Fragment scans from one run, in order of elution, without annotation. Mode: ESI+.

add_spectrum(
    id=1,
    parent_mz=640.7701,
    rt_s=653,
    ms2=[
    (163.109,30),
    (214.147,35),
    (226.952,100),
    (253.193,32),
    (285.278,28),
    (301.210,28),
    (331.231,32),
    (362.925,40),
    (419.280,29),
    (430.915,35),
    (467.548,31),
    (507.143,32),
    (566.898,28),
    (571.454,33),
    (595.054,34),
    (596.783,33),
    (637.351,34),
    (638.441,35)
]
)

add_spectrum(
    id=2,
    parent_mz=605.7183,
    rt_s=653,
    ms2=[
    (151.072,44),
    (158.964,47),
    (197.086,44),
    (225.080,82),
    (226.950,79),
    (234.159,48),
    (265.960,76),
    (400.806,42),
    (401.942,100),
    (402.927,41),
    (403.203,42),
    (470.370,41),
    (472.894,73),
    (493.274,75),
    (540.913,41),
    (601.409,41),
    (602.463,73),
    (603.390,47)
]
)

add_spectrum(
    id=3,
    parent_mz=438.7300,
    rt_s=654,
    ms2=[
    (107.965,44),
    (173.100,59),
    (214.243,48),
    (214.264,53),
    (277.290,53),
    (283.194,58),
    (315.148,100),
    (349.195,42),
    (371.160,65),
    (373.236,43),
    (390.147,42),
    (396.246,53),
    (399.210,47),
    (400.355,51),
    (401.375,57),
    (406.217,58),
    (435.185,48),
    (436.294,44)
]
)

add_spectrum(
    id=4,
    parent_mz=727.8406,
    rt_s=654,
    ms2=[
    (52.906,27),
    (107.971,35),
    (129.988,24),
    (132.990,26),
    (158.978,33),
    (215.092,27),
    (226.949,100),
    (239.230,27),
    (252.878,31),
    (275.094,28),
    (311.929,29),
    (592.822,29),
    (593.807,41),
    (657.339,25),
    (685.437,55),
    (724.519,27),
    (725.424,38),
    (725.612,26)
]
)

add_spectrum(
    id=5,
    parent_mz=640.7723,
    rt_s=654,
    ms2=[
    (130.157,70),
    (189.091,43),
    (216.099,44),
    (223.092,37),
    (226.947,100),
    (245.122,37),
    (255.232,46),
    (311.295,75),
    (333.327,37),
    (393.846,38),
    (430.923,48),
    (434.840,46),
    (439.178,39),
    (463.153,45),
    (464.893,40),
    (606.417,40),
    (637.393,42),
    (637.462,53)
]
)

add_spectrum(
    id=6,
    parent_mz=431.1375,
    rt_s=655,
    ms2=[
    (158.962,5),
    (167.035,6),
    (226.952,100),
    (227.956,5),
    (294.934,6),
    (320.865,5),
    (362.925,9),
    (397.346,5),
    (429.176,5),
    (429.268,7),
    (429.323,15),
    (429.365,6)
]
)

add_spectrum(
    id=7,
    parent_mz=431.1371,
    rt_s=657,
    ms2=[
    (107.103,5),
    (109.101,6),
    (123.113,5),
    (135.148,6),
    (143.084,5),
    (145.097,5),
    (149.028,5),
    (158.963,23),
    (184.882,5),
    (211.150,5),
    (226.951,100),
    (227.954,12),
    (271.208,5),
    (307.192,5),
    (320.858,8),
    (412.366,6),
    (429.204,5),
    (429.318,12)
]
)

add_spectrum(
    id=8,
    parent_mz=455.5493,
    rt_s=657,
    ms2=[
    (99.085,70),
    (175.038,70),
    (228.241,81),
    (229.238,53),
    (239.129,57),
    (261.146,57),
    (299.070,65),
    (306.088,55),
    (313.325,54),
    (316.155,51),
    (316.994,55),
    (385.751,51),
    (415.277,55),
    (419.255,58),
    (438.353,51),
    (453.243,57),
    (453.286,65),
    (453.492,100)
]
)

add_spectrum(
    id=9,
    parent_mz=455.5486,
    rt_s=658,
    ms2=[
    (114.056,52),
    (158.154,38),
    (166.120,40),
    (185.897,39),
    (190.036,37),
    (244.076,42),
    (256.258,60),
    (289.087,51),
    (315.158,50),
    (319.301,43),
    (409.394,39),
    (415.276,41),
    (420.763,41),
    (433.949,42),
    (452.480,95),
    (453.247,59),
    (453.291,100),
    (453.487,50)
]
)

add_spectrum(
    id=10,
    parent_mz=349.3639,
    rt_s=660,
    ms2=[
    (160.129,78),
    (160.159,100),
    (165.081,89),
    (201.074,95),
    (214.969,73),
    (254.153,87),
    (268.306,87),
    (340.319,85),
    (347.172,71)
]
)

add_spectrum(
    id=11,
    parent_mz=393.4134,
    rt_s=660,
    ms2=[
    (120.983,69),
    (158.969,30),
    (216.182,59),
    (223.156,56),
    (226.950,96),
    (226.981,45),
    (278.876,49),
    (303.189,75),
    (315.297,46),
    (323.127,75),
    (325.068,100),
    (326.951,52),
    (376.366,51),
    (391.190,98),
    (391.359,50)
]
)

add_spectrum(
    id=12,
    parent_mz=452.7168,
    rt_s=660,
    ms2=[
    (149.025,57),
    (156.139,49),
    (171.000,40),
    (173.080,58),
    (213.031,54),
    (228.234,46),
    (250.909,44),
    (256.259,40),
    (315.159,48),
    (317.959,48),
    (372.165,84),
    (380.393,48),
    (383.114,54),
    (408.301,41),
    (413.272,100),
    (450.283,47),
    (450.505,40),
    (451.210,51)
]
)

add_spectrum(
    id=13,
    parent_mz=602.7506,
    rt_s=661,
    ms2=[
    (158.958,41),
    (161.056,44),
    (179.072,62),
    (207.067,66),
    (225.077,73),
    (226.949,64),
    (281.132,35),
    (293.178,31),
    (298.922,29),
    (362.927,43),
    (378.193,40),
    (411.279,31),
    (412.268,37),
    (433.259,40),
    (493.273,43),
    (545.375,100),
    (599.330,40),
    (600.419,100)
]
)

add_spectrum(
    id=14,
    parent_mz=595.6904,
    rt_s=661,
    ms2=[
    (155.069,43),
    (184.897,40),
    (197.167,45),
    (207.063,59),
    (218.925,40),
    (226.950,40),
    (252.875,48),
    (283.014,40),
    (379.935,43),
    (388.849,79),
    (430.921,78),
    (456.320,65),
    (469.336,43),
    (525.289,100),
    (558.602,42),
    (574.479,46),
    (592.430,50),
    (593.319,54)
]
)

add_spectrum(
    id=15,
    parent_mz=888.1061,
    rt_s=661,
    ms2=[
    (158.962,16),
    (209.034,11),
    (226.948,38),
    (278.182,10),
    (293.195,10),
    (362.941,15),
    (395.321,11),
    (438.513,15),
    (440.510,10),
    (441.312,13),
    (455.311,100),
    (456.323,36),
    (457.324,16),
    (473.336,10),
    (482.762,10),
    (583.873,14),
    (615.820,11),
    (660.799,11)
]
)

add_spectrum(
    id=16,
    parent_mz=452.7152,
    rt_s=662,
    ms2=[
    (175.014,70),
    (175.033,62),
    (216.917,60),
    (254.293,67),
    (256.267,75),
    (275.174,70),
    (315.173,85),
    (329.084,100),
    (358.718,73),
    (367.132,93),
    (371.176,73),
    (383.219,65),
    (385.228,63),
    (393.191,77),
    (413.338,88),
    (419.248,72),
    (449.449,78),
    (450.335,68)
]
)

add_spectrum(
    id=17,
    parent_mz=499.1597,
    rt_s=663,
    ms2=[
    (129.985,7),
    (158.961,11),
    (162.053,8),
    (215.068,8),
    (226.951,100),
    (229.973,8),
    (252.876,9),
    (320.861,7),
    (333.117,7),
    (362.929,34),
    (363.931,7),
    (378.258,7),
    (452.482,21),
    (455.316,44),
    (456.320,18),
    (457.319,15),
    (496.309,8),
    (497.295,7)
]
)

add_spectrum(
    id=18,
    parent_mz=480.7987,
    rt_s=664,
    ms2=[
    (139.116,22),
    (243.294,18),
    (256.276,22),
    (270.305,21),
    (276.976,18),
    (278.116,24),
    (290.188,16),
    (313.942,16),
    (315.156,18),
    (370.172,17),
    (441.298,100),
    (441.358,19),
    (442.302,41),
    (443.296,17),
    (477.226,23),
    (478.336,18),
    (479.214,20),
    (479.238,21)
]
)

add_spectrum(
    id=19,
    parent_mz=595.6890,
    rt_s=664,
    ms2=[
    (158.964,38),
    (194.050,40),
    (218.102,40),
    (226.951,100),
    (252.877,43),
    (255.293,36),
    (264.123,42),
    (265.115,36),
    (294.068,43),
    (320.957,38),
    (362.922,57),
    (379.017,39),
    (448.303,43),
    (492.541,50),
    (525.292,83),
    (526.297,47),
    (562.876,37),
    (593.431,40)
]
)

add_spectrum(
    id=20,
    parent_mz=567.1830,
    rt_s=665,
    ms2=[
    (158.962,34),
    (226.953,83),
    (227.955,11),
    (256.136,9),
    (294.940,42),
    (296.944,9),
    (311.205,11),
    (312.308,9),
    (315.159,9),
    (337.934,9),
    (362.925,100),
    (363.924,10),
    (430.914,51),
    (431.926,11),
    (441.170,9),
    (510.556,10),
    (535.808,8),
    (565.383,18)
]
)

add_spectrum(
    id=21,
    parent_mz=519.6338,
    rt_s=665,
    ms2=[
    (158.956,19),
    (164.068,20),
    (173.965,21),
    (184.885,19),
    (191.903,25),
    (267.268,21),
    (270.317,71),
    (271.318,21),
    (284.304,19),
    (302.991,22),
    (421.810,21),
    (455.309,64),
    (485.791,21),
    (488.839,20),
    (503.301,22),
    (515.740,22),
    (517.373,100),
    (517.776,22)
]
)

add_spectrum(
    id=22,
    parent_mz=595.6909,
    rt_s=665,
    ms2=[
    (186.085,90),
    (209.114,82),
    (226.955,100),
    (227.122,66),
    (232.127,72),
    (243.120,81),
    (283.319,65),
    (331.169,75),
    (338.191,94),
    (340.352,66),
    (346.798,78),
    (414.260,78),
    (456.840,65),
    (488.307,66),
    (494.539,66),
    (520.260,90),
    (529.407,77),
    (593.368,84)
]
)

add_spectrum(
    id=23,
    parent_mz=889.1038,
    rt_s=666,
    ms2=[
    (158.962,17),
    (193.137,7),
    (226.956,9),
    (261.182,7),
    (268.949,7),
    (298.939,7),
    (362.944,9),
    (437.205,7),
    (439.504,9),
    (441.281,7),
    (441.307,7),
    (455.313,100),
    (456.320,37),
    (457.325,20),
    (614.759,7),
    (666.385,8),
    (738.495,8),
    (775.524,8)
]
)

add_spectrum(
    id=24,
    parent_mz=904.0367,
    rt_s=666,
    ms2=[
    (158.964,19),
    (226.952,100),
    (242.917,11),
    (271.123,11),
    (362.929,27),
    (430.915,20),
    (430.958,12),
    (451.154,10),
    (455.312,35),
    (480.554,16),
    (498.431,11),
    (566.872,16),
    (634.887,13),
    (702.856,18),
    (762.491,11),
    (770.849,13),
    (838.826,10),
    (901.609,11)
]
)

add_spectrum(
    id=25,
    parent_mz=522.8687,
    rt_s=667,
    ms2=[
    (177.118,6),
    (256.269,5),
    (270.315,14),
    (271.315,8),
    (282.310,7),
    (320.871,8),
    (375.253,5),
    (388.847,6),
    (420.241,5),
    (453.163,7),
    (455.311,32),
    (456.318,5),
    (519.364,64),
    (519.837,6),
    (520.369,100),
    (520.565,6),
    (521.317,12),
    (521.365,30)
]
)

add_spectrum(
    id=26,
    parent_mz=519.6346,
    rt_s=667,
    ms2=[
    (164.922,29),
    (179.032,30),
    (182.894,28),
    (216.919,32),
    (270.313,88),
    (295.208,30),
    (320.870,30),
    (383.296,37),
    (385.141,32),
    (407.242,52),
    (441.298,29),
    (442.298,54),
    (455.313,65),
    (479.309,29),
    (485.281,30),
    (516.296,32),
    (517.380,100),
    (517.844,34)
]
)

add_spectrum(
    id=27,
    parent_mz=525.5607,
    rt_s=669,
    ms2=[
    (270.316,6),
    (320.867,4),
    (455.312,5),
    (522.597,100),
    (523.599,80)
]
)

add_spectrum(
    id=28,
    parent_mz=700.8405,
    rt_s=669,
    ms2=[
    (158.966,71),
    (226.953,100),
    (246.140,41),
    (252.883,32),
    (256.141,58),
    (320.150,61),
    (321.154,51),
    (362.923,49),
    (376.207,31),
    (430.913,82),
    (498.901,70),
    (501.311,30),
    (528.331,53),
    (529.344,39),
    (588.357,30),
    (640.452,76),
    (697.459,36),
    (698.501,36)
]
)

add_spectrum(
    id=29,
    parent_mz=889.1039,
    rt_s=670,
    ms2=[
    (226.952,11),
    (227.957,9),
    (265.965,15),
    (269.952,7),
    (362.923,9),
    (371.272,7),
    (430.911,13),
    (438.507,22),
    (441.307,11),
    (455.314,100),
    (455.364,10),
    (456.320,22),
    (470.293,7),
    (472.293,8),
    (473.279,10),
    (519.364,12),
    (786.063,7),
    (801.185,8)
]
)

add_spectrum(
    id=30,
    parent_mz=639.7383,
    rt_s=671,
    ms2=[
    (226.947,100),
    (255.229,43),
    (283.263,57),
    (284.274,44),
    (301.207,28),
    (312.298,29),
    (359.182,26),
    (362.932,27),
    (363.175,25),
    (363.941,32),
    (430.920,29),
    (447.902,28),
    (480.688,29),
    (553.299,37),
    (622.414,28),
    (637.298,25),
    (637.478,37),
    (637.632,29)
]
)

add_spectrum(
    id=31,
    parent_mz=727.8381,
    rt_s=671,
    ms2=[
    (129.986,34),
    (136.987,34),
    (226.950,73),
    (226.977,50),
    (252.885,43),
    (265.966,34),
    (320.867,54),
    (388.855,30),
    (388.974,38),
    (389.261,30),
    (524.827,37),
    (593.804,30),
    (657.357,42),
    (660.800,58),
    (685.424,100),
    (686.434,30),
    (724.556,46),
    (725.395,29)
]
)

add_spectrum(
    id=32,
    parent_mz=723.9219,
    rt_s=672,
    ms2=[
    (135.001,70),
    (187.067,59),
    (216.920,61),
    (226.948,100),
    (243.937,56),
    (245.943,72),
    (250.881,63),
    (292.161,81),
    (296.914,61),
    (339.967,72),
    (366.919,59),
    (456.325,57),
    (475.225,56),
    (616.408,68),
    (669.950,56),
    (719.816,85),
    (721.486,72),
    (721.528,78)
]
)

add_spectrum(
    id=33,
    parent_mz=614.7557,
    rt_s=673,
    ms2=[
    (185.134,73),
    (191.113,56),
    (239.061,65),
    (242.931,56),
    (319.208,62),
    (347.205,56),
    (390.190,69),
    (415.005,60),
    (446.235,68),
    (477.903,58),
    (481.275,62),
    (502.314,76),
    (503.312,78),
    (529.823,60),
    (558.394,65),
    (609.441,62),
    (611.424,100),
    (612.365,73)
]
)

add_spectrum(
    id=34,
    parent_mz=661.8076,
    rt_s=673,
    ms2=[
    (161.135,82),
    (211.061,64),
    (226.945,100),
    (244.142,65),
    (252.901,64),
    (274.959,91),
    (308.207,69),
    (320.845,82),
    (349.197,96),
    (353.173,69),
    (362.917,96),
    (424.199,77),
    (426.804,68),
    (441.287,70),
    (498.891,73),
    (566.708,73),
    (658.503,87),
    (659.370,68)
]
)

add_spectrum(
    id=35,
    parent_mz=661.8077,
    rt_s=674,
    ms2=[
    (130.160,32),
    (174.935,34),
    (200.967,35),
    (216.916,33),
    (226.949,100),
    (252.880,37),
    (265.951,33),
    (330.239,33),
    (362.928,46),
    (388.282,35),
    (422.483,33),
    (430.910,41),
    (442.883,34),
    (460.959,44),
    (576.883,37),
    (591.501,63),
    (613.534,37),
    (659.357,41)
]
)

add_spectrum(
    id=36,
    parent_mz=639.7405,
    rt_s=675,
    ms2=[
    (122.095,32),
    (139.069,34),
    (229.160,29),
    (253.253,33),
    (283.272,37),
    (294.139,29),
    (300.964,35),
    (311.917,31),
    (350.195,38),
    (351.196,29),
    (371.165,54),
    (439.242,34),
    (569.322,60),
    (573.503,30),
    (598.433,35),
    (606.373,36),
    (614.459,36),
    (637.519,100)
]
)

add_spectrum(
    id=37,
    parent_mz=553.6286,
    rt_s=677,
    ms2=[
    (122.095,4),
    (158.963,6),
    (352.897,5),
    (421.250,4),
    (441.216,12),
    (497.280,100),
    (498.286,32),
    (499.292,6),
    (508.540,21),
    (509.548,6),
    (550.623,11),
    (551.352,29),
    (551.628,5)
]
)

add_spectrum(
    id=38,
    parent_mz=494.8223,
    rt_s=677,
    ms2=[
    (149.020,14),
    (158.965,15),
    (202.836,14),
    (226.953,94),
    (320.874,15),
    (362.930,24),
    (375.169,16),
    (375.215,14),
    (430.909,21),
    (452.525,13),
    (455.312,100),
    (456.314,19),
    (463.265,21),
    (491.424,13),
    (492.284,15),
    (492.545,21),
    (493.217,22),
    (493.310,22)
]
)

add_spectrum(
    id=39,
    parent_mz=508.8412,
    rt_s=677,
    ms2=[
    (224.283,14),
    (256.259,24),
    (257.261,14),
    (327.206,18),
    (353.140,16),
    (371.161,18),
    (373.168,15),
    (381.185,23),
    (439.179,14),
    (440.176,15),
    (441.297,27),
    (441.768,15),
    (444.314,14),
    (469.333,28),
    (470.343,18),
    (506.306,19),
    (506.554,18),
    (507.328,100)
]
)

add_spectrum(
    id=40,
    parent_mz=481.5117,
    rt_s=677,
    ms2=[
    (226.945,16),
    (256.305,12),
    (277.138,11),
    (289.186,12),
    (291.260,14),
    (294.177,14),
    (343.155,11),
    (344.239,11),
    (423.229,11),
    (441.297,100),
    (442.306,23),
    (451.252,12),
    (459.881,13),
    (478.269,12),
    (478.774,12),
    (479.249,12),
    (479.314,12),
    (479.488,11)
]
)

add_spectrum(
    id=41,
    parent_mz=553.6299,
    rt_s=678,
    ms2=[
    (214.159,7),
    (216.926,7),
    (226.949,11),
    (243.117,6),
    (430.702,8),
    (441.218,17),
    (471.225,7),
    (497.279,100),
    (498.282,47),
    (499.297,13),
    (508.544,23),
    (509.540,7),
    (518.347,8),
    (534.565,8),
    (550.625,9),
    (551.356,44),
    (551.632,14),
    (551.819,8)
]
)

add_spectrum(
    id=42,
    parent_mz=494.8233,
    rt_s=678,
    ms2=[
    (132.845,14),
    (135.007,13),
    (149.020,11),
    (158.963,11),
    (191.928,11),
    (226.951,100),
    (242.286,12),
    (294.933,19),
    (362.927,21),
    (430.909,11),
    (430.942,13),
    (455.136,25),
    (455.308,50),
    (463.282,13),
    (489.807,13),
    (492.271,12),
    (493.208,13),
    (493.298,17)
]
)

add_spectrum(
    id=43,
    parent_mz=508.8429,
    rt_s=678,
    ms2=[
    (172.066,13),
    (226.950,22),
    (256.267,17),
    (284.292,23),
    (287.146,12),
    (304.975,25),
    (323.356,13),
    (350.394,12),
    (397.236,12),
    (439.239,11),
    (441.295,26),
    (442.302,17),
    (446.404,13),
    (469.331,19),
    (469.368,18),
    (506.326,12),
    (507.259,13),
    (507.326,100)
]
)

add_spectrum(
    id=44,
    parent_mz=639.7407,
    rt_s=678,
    ms2=[
    (108.077,57),
    (139.071,56),
    (158.972,69),
    (227.957,60),
    (265.959,91),
    (283.264,100),
    (284.274,58),
    (375.196,64),
    (430.921,57),
    (492.302,57),
    (507.147,64),
    (557.375,92),
    (557.490,64),
    (569.407,66),
    (616.353,73),
    (621.480,57),
    (637.393,94),
    (637.500,78)
]
)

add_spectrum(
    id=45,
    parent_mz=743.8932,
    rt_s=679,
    ms2=[
    (177.110,36),
    (199.057,36),
    (217.110,41),
    (226.948,100),
    (235.140,39),
    (256.974,35),
    (265.957,58),
    (295.089,39),
    (321.177,35),
    (336.933,40),
    (373.245,37),
    (379.935,37),
    (430.908,49),
    (469.934,38),
    (708.486,39),
    (740.502,45),
    (741.446,43),
    (741.493,58)
]
)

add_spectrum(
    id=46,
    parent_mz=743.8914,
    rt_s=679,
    ms2=[
    (129.987,69),
    (158.962,89),
    (161.014,53),
    (197.981,46),
    (226.948,62),
    (267.258,46),
    (326.343,52),
    (362.925,100),
    (363.952,51),
    (385.236,59),
    (401.944,51),
    (404.763,56),
    (430.908,71),
    (443.899,53),
    (469.925,63),
    (533.323,75),
    (741.484,73),
    (741.616,66)
]
)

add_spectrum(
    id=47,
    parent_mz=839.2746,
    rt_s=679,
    ms2=[
    (158.961,15),
    (226.951,100),
    (227.950,11),
    (265.962,10),
    (296.937,9),
    (327.919,10),
    (362.922,16),
    (430.913,18),
    (437.193,10),
    (498.906,20),
    (538.372,10),
    (566.888,27),
    (568.895,12),
    (634.876,10),
    (702.862,32),
    (726.879,10),
    (771.488,13),
    (837.014,10)
]
)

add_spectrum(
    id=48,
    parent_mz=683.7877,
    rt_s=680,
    ms2=[
    (150.122,55),
    (169.119,52),
    (218.931,64),
    (226.951,54),
    (243.093,57),
    (253.114,68),
    (298.132,68),
    (381.096,60),
    (384.291,56),
    (453.901,55),
    (525.310,63),
    (597.304,57),
    (597.339,77),
    (613.335,100),
    (616.319,55),
    (630.730,56),
    (681.414,64),
    (681.517,55)
]
)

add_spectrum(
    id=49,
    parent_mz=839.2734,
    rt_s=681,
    ms2=[
    (133.087,14),
    (158.964,26),
    (226.952,100),
    (265.966,30),
    (294.943,18),
    (362.928,19),
    (430.917,34),
    (438.500,12),
    (498.900,16),
    (566.890,45),
    (568.018,15),
    (634.880,26),
    (673.891,15),
    (702.873,35),
    (703.853,14),
    (770.844,12),
    (771.492,22),
    (837.597,15)
]
)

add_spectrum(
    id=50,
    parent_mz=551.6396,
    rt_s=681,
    ms2=[
    (131.163,49),
    (243.956,47),
    (255.290,36),
    (294.283,37),
    (356.405,45),
    (427.304,40),
    (466.986,36),
    (477.779,37),
    (481.272,100),
    (483.248,50),
    (498.272,38),
    (508.542,94),
    (509.555,54),
    (510.558,54),
    (515.453,41),
    (534.879,36),
    (549.306,52),
    (549.380,40)
]
)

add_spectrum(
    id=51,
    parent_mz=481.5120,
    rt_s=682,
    ms2=[
    (149.020,14),
    (168.035,15),
    (177.116,15),
    (189.015,15),
    (256.267,15),
    (270.328,18),
    (311.926,15),
    (342.283,14),
    (375.078,18),
    (413.221,14),
    (434.336,14),
    (441.298,100),
    (442.252,19),
    (442.300,28),
    (446.299,22),
    (474.294,15),
    (479.395,14),
    (479.778,21)
]
)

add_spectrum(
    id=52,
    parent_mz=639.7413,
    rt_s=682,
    ms2=[
    (158.964,33),
    (201.078,35),
    (226.949,79),
    (226.976,34),
    (228.141,38),
    (246.105,37),
    (265.958,46),
    (268.966,37),
    (283.262,86),
    (311.292,33),
    (352.910,31),
    (356.210,30),
    (403.932,40),
    (419.228,32),
    (437.868,31),
    (569.316,100),
    (637.401,38),
    (637.513,50)
]
)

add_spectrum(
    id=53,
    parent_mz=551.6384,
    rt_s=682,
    ms2=[
    (122.104,31),
    (137.134,31),
    (158.967,36),
    (172.970,28),
    (199.089,28),
    (200.106,29),
    (214.017,28),
    (241.273,33),
    (265.966,34),
    (309.135,28),
    (355.354,28),
    (464.535,32),
    (481.272,45),
    (481.356,29),
    (508.550,96),
    (509.555,76),
    (548.531,29),
    (551.640,100)
]
)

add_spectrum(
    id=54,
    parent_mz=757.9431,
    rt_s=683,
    ms2=[
    (129.986,79),
    (157.125,41),
    (195.100,43),
    (226.953,100),
    (295.938,43),
    (317.141,50),
    (362.943,42),
    (420.211,50),
    (431.266,44),
    (470.925,40),
    (473.307,46),
    (509.354,45),
    (515.905,45),
    (646.448,49),
    (739.206,46),
    (754.501,41),
    (755.573,46),
    (756.140,41)
]
)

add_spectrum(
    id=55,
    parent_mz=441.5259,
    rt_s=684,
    ms2=[
    (149.942,6),
    (165.161,6),
    (215.259,6),
    (261.150,9),
    (295.229,7),
    (303.893,6),
    (309.278,6),
    (364.199,6),
    (371.157,6),
    (372.164,6),
    (388.853,5),
    (404.299,7),
    (429.263,6),
    (438.245,6),
    (438.409,7),
    (438.505,100),
    (439.207,6),
    (439.505,49)
]
)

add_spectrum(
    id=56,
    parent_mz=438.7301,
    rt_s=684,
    ms2=[
    (52.082,76),
    (156.138,65),
    (175.958,71),
    (226.955,69),
    (232.973,74),
    (242.291,66),
    (268.307,68),
    (273.066,79),
    (287.160,66),
    (300.966,60),
    (301.207,75),
    (302.140,62),
    (315.159,69),
    (316.181,75),
    (371.160,100),
    (372.980,71),
    (399.171,62),
    (400.261,69)
]
)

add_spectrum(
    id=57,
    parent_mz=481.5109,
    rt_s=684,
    ms2=[
    (133.082,13),
    (210.120,15),
    (212.036,14),
    (301.194,14),
    (312.073,13),
    (336.346,16),
    (339.231,16),
    (343.148,15),
    (404.707,13),
    (417.218,12),
    (433.254,12),
    (438.396,14),
    (441.158,14),
    (441.297,100),
    (441.358,12),
    (442.298,22),
    (477.853,12),
    (479.254,19)
]
)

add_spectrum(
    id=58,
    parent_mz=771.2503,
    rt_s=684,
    ms2=[
    (158.964,29),
    (219.108,10),
    (223.105,10),
    (226.951,100),
    (268.307,12),
    (269.962,9),
    (276.288,12),
    (335.219,10),
    (349.248,11),
    (362.930,22),
    (393.298,10),
    (430.917,37),
    (431.930,13),
    (469.926,10),
    (490.469,10),
    (498.908,42),
    (566.886,16),
    (634.875,19)
]
)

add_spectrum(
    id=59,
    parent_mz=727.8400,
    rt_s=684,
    ms2=[
    (90.984,47),
    (226.950,100),
    (252.879,41),
    (253.865,42),
    (255.029,43),
    (271.087,41),
    (297.089,41),
    (362.918,52),
    (401.947,44),
    (425.184,42),
    (456.835,62),
    (486.910,50),
    (498.889,44),
    (503.102,45),
    (685.422,69),
    (686.442,72),
    (703.439,43),
    (725.438,64)
]
)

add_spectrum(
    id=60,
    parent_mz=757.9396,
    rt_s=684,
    ms2=[
    (158.029,53),
    (184.894,53),
    (197.972,56),
    (216.923,49),
    (226.951,72),
    (252.912,54),
    (337.123,61),
    (362.935,52),
    (401.943,45),
    (413.273,45),
    (420.847,46),
    (486.902,56),
    (541.835,50),
    (564.926,47),
    (755.448,70),
    (755.494,100),
    (755.553,63),
    (755.600,56)
]
)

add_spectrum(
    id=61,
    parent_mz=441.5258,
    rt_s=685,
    ms2=[
    (197.972,7),
    (214.124,7),
    (214.248,7),
    (226.969,11),
    (242.279,8),
    (257.095,9),
    (268.297,7),
    (275.108,11),
    (284.297,10),
    (286.317,8),
    (306.896,7),
    (347.162,8),
    (347.187,7),
    (438.429,8),
    (438.502,100),
    (439.154,7),
    (439.244,14),
    (439.505,74)
]
)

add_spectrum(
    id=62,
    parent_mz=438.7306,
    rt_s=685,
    ms2=[
    (141.906,67),
    (165.923,74),
    (186.227,100),
    (214.256,72),
    (236.053,68),
    (243.282,57),
    (259.240,61),
    (270.318,54),
    (284.281,55),
    (297.129,71),
    (304.972,61),
    (315.148,85),
    (361.239,71),
    (362.765,96),
    (371.159,59),
    (373.172,67),
    (374.156,57),
    (436.339,78)
]
)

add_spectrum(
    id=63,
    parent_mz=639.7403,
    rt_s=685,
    ms2=[
    (92.975,56),
    (125.061,53),
    (132.985,56),
    (199.102,52),
    (226.952,91),
    (232.084,51),
    (235.168,49),
    (243.121,62),
    (255.232,100),
    (283.265,73),
    (289.091,56),
    (312.317,56),
    (352.882,49),
    (395.289,47),
    (432.960,57),
    (569.310,84),
    (572.320,52),
    (607.877,61)
]
)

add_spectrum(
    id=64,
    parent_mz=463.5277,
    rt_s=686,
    ms2=[
    (127.143,38),
    (150.130,33),
    (158.965,56),
    (226.956,100),
    (229.069,45),
    (319.298,47),
    (322.863,36),
    (392.947,40),
    (393.213,94),
    (394.229,33),
    (430.785,32),
    (454.312,32),
    (460.323,69),
    (461.084,34),
    (461.170,43),
    (461.254,40),
    (461.362,36),
    (461.968,32)
]
)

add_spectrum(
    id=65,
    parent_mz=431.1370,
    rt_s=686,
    ms2=[
    (149.026,7),
    (149.144,6),
    (158.964,31),
    (161.022,5),
    (168.023,6),
    (181.980,6),
    (184.947,6),
    (226.950,100),
    (275.150,5),
    (285.170,5),
    (294.936,8),
    (301.151,5),
    (311.319,8),
    (322.973,6),
    (363.162,5),
    (388.169,6),
    (429.168,6),
    (429.315,16)
]
)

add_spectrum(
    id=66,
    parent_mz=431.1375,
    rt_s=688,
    ms2=[
    (149.022,8),
    (158.963,17),
    (167.032,6),
    (169.969,5),
    (177.116,6),
    (212.178,5),
    (213.170,6),
    (226.951,100),
    (227.953,14),
    (228.954,5),
    (311.282,5),
    (320.889,5),
    (353.293,5),
    (363.927,5),
    (387.237,5),
    (397.229,7),
    (415.251,6),
    (429.316,16)
]
)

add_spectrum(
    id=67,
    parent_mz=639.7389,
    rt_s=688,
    ms2=[
    (132.990,35),
    (150.122,40),
    (163.142,29),
    (216.925,27),
    (226.954,73),
    (231.088,29),
    (245.100,38),
    (265.969,31),
    (283.266,100),
    (295.188,36),
    (299.214,36),
    (372.134,32),
    (434.949,34),
    (469.939,28),
    (513.245,27),
    (569.310,62),
    (570.371,41),
    (573.902,31)
]
)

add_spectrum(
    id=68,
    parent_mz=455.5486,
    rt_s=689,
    ms2=[
    (155.069,32),
    (156.142,32),
    (174.105,34),
    (184.888,35),
    (198.950,32),
    (226.951,42),
    (270.976,37),
    (312.305,32),
    (315.166,35),
    (352.290,39),
    (355.249,33),
    (368.353,32),
    (371.165,33),
    (388.276,39),
    (403.190,33),
    (413.278,65),
    (452.518,100),
    (453.297,57)
]
)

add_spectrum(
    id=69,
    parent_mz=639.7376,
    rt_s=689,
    ms2=[
    (200.103,39),
    (232.983,44),
    (252.877,46),
    (265.962,35),
    (273.155,36),
    (273.944,41),
    (283.266,72),
    (284.266,48),
    (300.983,36),
    (311.300,50),
    (491.945,39),
    (505.384,36),
    (551.445,39),
    (569.326,100),
    (571.322,73),
    (573.850,37),
    (637.396,63),
    (637.529,40)
]
)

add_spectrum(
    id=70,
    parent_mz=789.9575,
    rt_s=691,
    ms2=[
    (226.951,100),
    (233.083,59),
    (243.941,20),
    (251.106,20),
    (279.086,65),
    (434.149,20),
    (505.281,27),
    (515.885,31),
    (583.764,20),
    (617.406,59),
    (618.397,32),
    (678.402,20),
    (729.533,64),
    (730.540,39),
    (731.555,25),
    (770.847,23),
    (786.579,27),
    (787.567,26)
]
)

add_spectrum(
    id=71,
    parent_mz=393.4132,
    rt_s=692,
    ms2=[
    (149.025,88),
    (158.965,28),
    (158.972,63),
    (172.123,48),
    (197.969,40),
    (226.950,100),
    (243.944,46),
    (259.917,43),
    (327.084,53),
    (350.991,48),
    (369.194,57),
    (391.194,83),
    (391.234,41),
    (391.279,39)
]
)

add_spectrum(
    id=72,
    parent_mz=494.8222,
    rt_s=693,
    ms2=[
    (158.967,11),
    (226.952,100),
    (242.285,23),
    (362.924,20),
    (366.167,7),
    (367.219,7),
    (371.102,7),
    (385.199,7),
    (425.125,10),
    (453.294,7),
    (455.312,20),
    (456.312,13),
    (487.427,7),
    (492.295,9),
    (492.803,7),
    (493.235,8),
    (493.266,12),
    (493.315,9)
]
)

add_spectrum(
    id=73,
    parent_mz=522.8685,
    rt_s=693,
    ms2=[
    (177.112,21),
    (216.919,20),
    (226.940,21),
    (268.297,22),
    (268.322,23),
    (270.314,100),
    (271.313,22),
    (317.203,22),
    (386.165,22),
    (388.847,31),
    (400.857,26),
    (438.736,29),
    (455.309,23),
    (492.801,21),
    (520.554,21),
    (521.172,34),
    (521.303,33),
    (521.361,34)
]
)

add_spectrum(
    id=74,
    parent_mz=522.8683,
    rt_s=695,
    ms2=[
    (150.122,46),
    (270.315,74),
    (271.318,100),
    (296.104,41),
    (297.122,42),
    (312.353,53),
    (356.223,46),
    (391.004,44),
    (450.212,50),
    (455.283,46),
    (506.309,42),
    (508.936,44),
    (513.430,48),
    (520.318,48),
    (520.517,49),
    (521.258,64),
    (521.308,44),
    (521.363,59)
]
)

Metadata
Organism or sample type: Cyanobacteria
Instrument: maXis
Preparation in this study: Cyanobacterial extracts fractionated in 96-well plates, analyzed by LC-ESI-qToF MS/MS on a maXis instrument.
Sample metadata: method: LC-ESI-qToF MS/MS, maXis
Title: Cyanobacteria
